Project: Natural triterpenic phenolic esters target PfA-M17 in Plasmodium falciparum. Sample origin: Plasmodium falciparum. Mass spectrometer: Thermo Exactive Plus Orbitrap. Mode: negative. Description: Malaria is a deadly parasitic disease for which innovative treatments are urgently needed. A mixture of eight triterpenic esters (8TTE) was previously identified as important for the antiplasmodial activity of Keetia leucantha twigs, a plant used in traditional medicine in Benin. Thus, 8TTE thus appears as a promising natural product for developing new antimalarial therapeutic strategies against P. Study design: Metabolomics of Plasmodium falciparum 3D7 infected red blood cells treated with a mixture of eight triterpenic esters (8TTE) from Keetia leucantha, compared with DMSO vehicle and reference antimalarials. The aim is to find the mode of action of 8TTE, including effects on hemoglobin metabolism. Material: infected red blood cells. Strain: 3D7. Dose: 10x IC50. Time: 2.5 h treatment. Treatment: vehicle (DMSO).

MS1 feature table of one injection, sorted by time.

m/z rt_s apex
96.969 4 5.5e5
116.928 12 7.5e5
96.969 19 5.5e5
155.001 23 7.5e5
96.969 25 5.3e5
116.928 31 9.5e5
96.969 36 5.3e5
155.001 39 7.9e5
96.969 42 5.5e5
155.001 43 8.3e5
155.001 46 7.8e5
208.911 46 6.2e5
116.928 48 1.2e6
201.024 49 4.2e6
202.025 49 5.1e5
283.027 50 1.1e6
365.029 50 7.1e5
169.047 51 8.5e5
447.032 51 5.9e5
223.013 53 4.6e5
143.020 53 1.1e6
156.990 55 1.9e6
141.014 56 2.2e6
305.014 56 5.2e5
141.013 56 1.1e6
223.014 57 6.2e5
169.047 58 8.7e5
116.928 61 5.9e5
140.970 67 7.8e5
141.061 67 4.6e5
141.027 68 7.8e5
141.062 68 8.8e5
141.033 68 7.8e5
140.778 68 5.1e5
141.032 69 5.9e5
141.002 69 4.4e5
756.035 69 1.3e6
141.029 70 1.2e6
141.033 70 8.0e5
141.008 70 4.9e5
140.992 70 4.3e5
141.004 71 1.9e6
141.028 71 1.5e6
141.062 71 1.3e6
223.013 71 1.1e6
140.998 71 8.1e5
140.995 71 6.1e5
141.038 71 5.0e5
222.995 71 4.2e5
140.970 71 1.4e6
223.024 71 1.2e6
305.030 71 1.1e6
674.033 71 8.3e5
141.025 71 6.3e5
764.524 71 5.3e5
227.100 71 4.4e5
469.044 71 3.8e5
169.047 72 1.9e6
140.778 72 7.8e5
797.539 72 6.8e5
715.536 72 5.0e5
569.000 72 5.0e5
682.020 72 4.6e5
239.996 72 4.3e5
141.255 72 4.0e5
240.991 72 4.1e5
764.022 73 9.7e5
500.974 73 8.5e5
723.021 73 8.2e5
127.001 73 5.3e5
772.009 73 4.9e5
731.008 73 4.0e6
582.977 73 1.0e6
756.537 73 7.1e5
251.050 73 4.5e5
336.969 73 4.3e5
333.052 73 3.8e5
664.980 74 7.5e5
418.972 74 6.6e5
746.982 74 6.2e5
266.061 75 4.4e5
348.063 75 4.2e5
723.523 75 4.0e5
184.058 75 1.2e6
102.055 75 6.9e5
145.061 76 2.5e6
173.103 76 2.2e6
236.064 76 1.6e6
255.106 76 1.0e6
337.109 76 4.6e5
318.066 76 4.0e5
131.045 76 3.8e6
154.061 76 2.9e6
217.002 76 1.4e6
201.024 76 7.2e5
299.004 76 6.8e5
320.032 76 6.2e5
377.053 76 6.1e5
350.042 76 5.8e5
381.007 76 5.0e5
